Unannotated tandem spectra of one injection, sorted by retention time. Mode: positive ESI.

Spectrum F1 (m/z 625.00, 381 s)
121.0287:11 149.0235:31 207.0659:10 301.1804:20 312.1961:12 364.2638:8 395.0738:34 410.2691:100 411.2725:24 439.2317:20

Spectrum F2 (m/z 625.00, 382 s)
121.0288:29 149.0236:77 207.0657:25 278.1907:16 301.1803:22 395.0738:100 396.0775:20 410.2692:99 411.2725:28 439.2317:35

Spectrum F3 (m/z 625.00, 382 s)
121.0289:28 149.0237:76 151.0330:23 207.0659:25 278.1910:12 395.0743:100 396.0779:20 410.2693:51 411.2725:14 439.2319:22

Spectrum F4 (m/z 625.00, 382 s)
121.0287:29 149.0236:79 151.0328:41 207.0658:25 278.1904:9 324.2328:8 395.0738:100 396.0773:19 410.2693:31 439.2315:14

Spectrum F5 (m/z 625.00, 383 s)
65.0390:23 121.0289:38 149.0238:100 151.0329:82 207.0661:28 233.1117:17 355.1535:13 395.0753:91 396.0786:17 410.2706:22

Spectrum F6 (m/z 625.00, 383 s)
121.0288:25 149.0238:73 151.0329:100 207.0661:24 227.1073:17 233.1116:21 324.2328:16 355.1523:18 395.0740:58 410.2701:18

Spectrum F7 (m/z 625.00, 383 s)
149.0235:47 151.0328:100 207.0665:17 209.0967:33 227.1073:36 233.1115:21 324.2323:20 335.1623:28 355.1526:21 395.0737:24

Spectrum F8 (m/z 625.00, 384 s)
149.0234:38 151.0330:100 165.0701:31 209.0968:76 227.1072:82 236.1429:32 313.1803:29 324.2324:34 335.1624:63 479.3271:42

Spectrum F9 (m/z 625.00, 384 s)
151.0332:56 209.0966:90 227.1072:100 236.1429:40 324.2326:39 335.1622:73 385.1627:37 441.2098:47 455.2258:39 479.3273:52

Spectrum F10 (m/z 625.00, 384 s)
209.0969:81 227.1077:90 236.1422:39 313.1807:39 324.2326:45 335.1624:61 385.1622:44 441.2099:100 455.2258:42 479.3272:43

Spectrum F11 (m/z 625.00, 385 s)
209.0970:44 227.1074:47 236.1428:26 272.2377:39 313.1805:31 324.2326:38 335.1628:29 385.1628:28 441.2100:100 493.1682:34

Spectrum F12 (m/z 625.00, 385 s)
209.0972:28 227.1073:30 272.2379:47 313.1806:35 324.2327:42 351.1573:46 353.1721:34 423.2646:35 441.2098:100 493.1685:41

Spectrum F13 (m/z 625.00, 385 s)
197.0969:45 272.2381:50 313.1811:40 324.2330:42 351.1577:99 353.1726:52 366.2436:70 423.2651:100 441.2106:74 493.1692:43

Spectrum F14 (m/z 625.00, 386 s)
197.0970:28 265.1598:20 272.2380:21 280.2067:21 351.1575:64 353.1722:26 366.2432:100 367.2463:25 423.2647:77 424.2686:21

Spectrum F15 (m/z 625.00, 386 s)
197.0966:16 265.1597:11 280.2064:18 313.1831:10 351.1575:37 353.1720:15 366.2433:100 367.2470:25 423.2650:46 424.2688:13

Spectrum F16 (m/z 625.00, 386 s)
197.0969:10 211.1121:9 280.2062:16 312.1962:11 313.1841:9 351.1574:22 353.1723:11 366.2434:100 367.2470:25 423.2647:29

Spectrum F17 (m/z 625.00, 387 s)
197.0971:8 211.1125:13 280.2065:16 312.1964:16 313.1858:11 351.1573:16 353.1723:13 366.2436:100 367.2469:24 423.2649:20

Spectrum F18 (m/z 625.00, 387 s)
211.1125:25 258.2226:12 280.2064:18 312.1967:29 313.1861:18 351.1575:13 353.1728:23 366.2435:100 367.2473:25 423.2649:15

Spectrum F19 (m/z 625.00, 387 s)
211.1123:51 253.1228:27 258.2223:26 280.2062:22 312.1958:52 313.1845:33 351.1573:21 353.1726:62 366.2433:100 367.2469:24

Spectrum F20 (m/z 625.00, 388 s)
211.1122:61 235.1130:31 253.1232:51 258.2222:33 312.1961:60 313.1847:40 351.1575:36 353.1728:100 366.2430:55 523.3534:38

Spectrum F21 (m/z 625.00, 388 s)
211.1123:46 235.1124:34 237.1283:33 253.1229:53 258.2221:29 312.1955:41 313.1837:34 351.1574:48 353.1725:100 523.3535:71

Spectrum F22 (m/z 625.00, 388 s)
211.1129:43 235.1132:34 237.1281:31 253.1236:49 312.1953:33 313.1834:29 351.1573:56 353.1730:92 523.3538:100 524.3571:33

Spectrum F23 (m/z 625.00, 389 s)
211.1124:38 253.1231:37 258.2223:26 270.2225:25 312.1951:32 313.1832:29 351.1574:55 353.1728:69 523.3536:100 524.3568:33

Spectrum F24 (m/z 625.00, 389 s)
211.1122:45 254.1906:28 258.2221:34 270.2221:33 312.1957:60 313.1841:37 351.1576:55 353.1732:55 523.3539:100 524.3573:33

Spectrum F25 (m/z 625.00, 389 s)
211.1123:42 258.2222:30 270.2221:31 312.1961:100 313.1886:45 341.1729:33 351.1575:34 455.2259:32 523.3538:53 531.3223:51

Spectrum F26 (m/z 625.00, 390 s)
211.1121:28 270.2222:19 312.1962:100 313.1913:36 329.1374:28 341.1734:25 455.2259:37 463.2960:20 531.3221:64 532.3255:23

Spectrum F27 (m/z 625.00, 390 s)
149.0237:20 211.1122:27 312.1963:100 313.1930:31 329.1366:27 341.1725:21 455.2256:39 463.2960:25 531.3223:71 532.3253:24

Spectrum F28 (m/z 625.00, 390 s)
149.0236:27 211.1122:36 312.1964:100 313.1928:32 329.1369:32 351.1575:25 455.2258:37 463.2957:29 531.3223:77 532.3257:25

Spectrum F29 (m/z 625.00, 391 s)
149.0237:39 207.0694:30 211.1122:55 312.1964:100 313.1908:35 329.1368:46 351.1571:45 455.2255:33 463.2959:33 531.3225:76

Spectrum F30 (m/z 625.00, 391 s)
149.0239:60 207.0690:45 211.1127:100 312.1966:99 313.1884:44 329.1369:77 337.1776:41 351.1576:72 531.3224:69 622.3927:40

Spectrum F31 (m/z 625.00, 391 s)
149.0238:53 207.0677:42 211.1123:100 312.1967:60 313.1848:38 315.1959:39 329.1371:79 337.1772:41 351.1574:55 622.3931:64

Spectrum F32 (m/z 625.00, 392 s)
149.0237:58 207.0667:53 211.1120:100 227.1068:66 270.2219:43 280.2058:61 315.1958:50 329.1368:74 461.1423:46 622.3922:68

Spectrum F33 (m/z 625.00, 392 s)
149.0235:71 207.0662:72 211.1119:86 227.1073:100 265.1082:57 276.1750:60 280.2061:98 329.1371:43 461.1429:69 622.3917:47

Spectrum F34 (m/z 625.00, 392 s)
149.0237:74 207.0659:78 211.1117:70 227.1072:89 265.1083:66 276.1754:63 280.2064:100 294.2213:34 453.1162:36 461.1422:81

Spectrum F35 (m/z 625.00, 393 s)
149.0236:77 207.0660:84 211.1117:70 227.1073:72 265.1086:75 276.1753:49 280.2063:86 294.2214:43 453.1163:39 461.1420:100

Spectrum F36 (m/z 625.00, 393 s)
149.0238:61 197.0967:34 207.0659:68 211.1122:69 227.1074:43 265.1087:71 280.2065:51 294.2216:33 313.1807:33 461.1425:100

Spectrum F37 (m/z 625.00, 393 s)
197.0966:85 207.0662:51 211.1119:68 225.0919:62 265.1082:61 285.1855:51 313.1809:51 353.1729:64 380.2592:100 461.1424:88

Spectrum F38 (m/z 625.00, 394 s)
197.0964:37 211.1120:14 225.0917:29 285.1854:25 313.1808:19 353.1729:29 357.1679:19 380.2589:100 381.2623:27 461.1424:16

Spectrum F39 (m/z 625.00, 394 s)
197.0966:39 211.1121:10 225.0915:30 280.2068:18 285.1855:26 313.1802:18 353.1727:29 357.1674:24 380.2586:100 381.2633:23

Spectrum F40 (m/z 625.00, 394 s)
197.0968:15 225.0919:12 280.2069:11 285.1858:10 313.1808:7 353.1731:11 357.1680:11 369.1666:3 380.2595:100 381.2621:24

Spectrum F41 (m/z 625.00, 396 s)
207.0662:9 265.1080:12 280.2066:9 282.2231:11 369.1677:15 380.2590:100 381.2625:26 416.3165:7 461.1423:18 620.4253:10

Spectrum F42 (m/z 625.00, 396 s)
149.0237:16 207.0659:20 265.1082:30 282.2226:36 369.1675:20 380.2588:100 381.2620:25 461.1421:44 521.3379:26 620.4247:20

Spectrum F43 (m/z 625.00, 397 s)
149.0238:22 207.0664:27 265.1082:36 282.2222:58 312.1961:40 380.2587:56 461.1422:52 521.3379:100 522.3412:33 620.4244:18

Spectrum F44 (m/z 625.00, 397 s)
149.0238:12 207.0661:15 265.1081:16 282.2226:27 312.1964:36 313.1961:10 380.2588:14 461.1428:24 521.3381:100 522.3410:33

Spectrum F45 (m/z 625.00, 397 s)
149.0240:11 207.0662:12 265.1080:10 280.2063:13 282.2228:16 312.1964:37 313.1960:10 461.1425:16 521.3383:100 522.3413:33

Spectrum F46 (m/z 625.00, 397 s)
149.0241:12 280.2067:100 281.2095:23 282.2210:13 312.1965:59 313.1974:15 369.1680:15 461.1426:15 521.3380:100 522.3417:34

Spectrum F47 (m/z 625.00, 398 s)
194.0968:30 265.1825:32 266.1894:16 280.2065:100 281.2116:19 312.1963:98 313.1982:24 521.3375:50 522.3407:17 620.4246:15

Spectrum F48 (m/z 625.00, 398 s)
191.0733:6 192.0806:5 194.0967:13 195.1026:4 208.1125:5 265.1829:15 266.1878:4 280.2064:100 281.2102:22 312.1970:15

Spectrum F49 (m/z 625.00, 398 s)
191.0731:3 192.0805:3 193.0885:2 194.0970:7 195.1024:2 208.1124:3 265.1833:7 280.2065:100 281.2098:22 312.1964:13

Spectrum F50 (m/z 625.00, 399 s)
191.0731:2 192.0806:2 194.0971:4 265.1834:5 280.2065:100 281.2099:21 282.2138:2 312.1964:13 313.1994:2

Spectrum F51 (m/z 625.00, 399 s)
194.0971:4 265.1835:4 280.2065:100 281.2099:22 282.2132:2 312.1963:16 313.1997:3

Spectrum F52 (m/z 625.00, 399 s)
194.0970:3 265.1834:4 280.2065:100 281.2097:21 312.1959:19 313.1992:4

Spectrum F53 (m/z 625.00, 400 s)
194.0970:3 265.1831:3 280.2065:100 281.2099:21 312.1963:25 313.1997:5

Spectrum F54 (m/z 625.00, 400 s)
194.0965:3 265.1825:3 280.2065:100 281.2101:21 312.1965:35 313.1991:7

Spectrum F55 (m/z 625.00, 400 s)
194.0970:3 240.2330:3 265.1826:3 280.2063:100 281.2096:20 312.1962:47 313.1998:8

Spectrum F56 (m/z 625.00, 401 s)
194.0967:3 211.1115:3 240.2326:8 280.2065:100 281.2097:17 312.1962:31 313.1986:7 366.2793:3 407.1112:4 447.2927:3

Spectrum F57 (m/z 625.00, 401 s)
211.1120:21 240.2328:39 280.2061:100 281.2092:21 312.1961:77 313.1977:17 366.2793:13 380.1737:13 407.1111:47 447.2928:15

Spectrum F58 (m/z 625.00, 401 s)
211.1124:36 220.9733:30 240.2327:46 280.2065:83 312.1959:47 380.1743:42 385.1300:26 401.0969:23 407.1115:100 447.2932:24

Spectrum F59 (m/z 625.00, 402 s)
211.1123:25 220.9731:30 240.2328:22 280.2063:47 306.2222:53 380.1741:40 385.1296:26 401.0962:22 407.1115:100 447.2934:25

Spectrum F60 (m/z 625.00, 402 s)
220.9730:25 280.2064:33 294.1857:26 306.2222:100 307.2256:23 380.1741:38 385.1295:22 401.0964:20 407.1115:86 447.2932:29

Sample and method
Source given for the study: cover crops
Material: root exudate
Method: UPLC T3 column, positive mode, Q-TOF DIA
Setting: hydroponic
Project: CoverCrop RootExudates LCMS/MS DIA
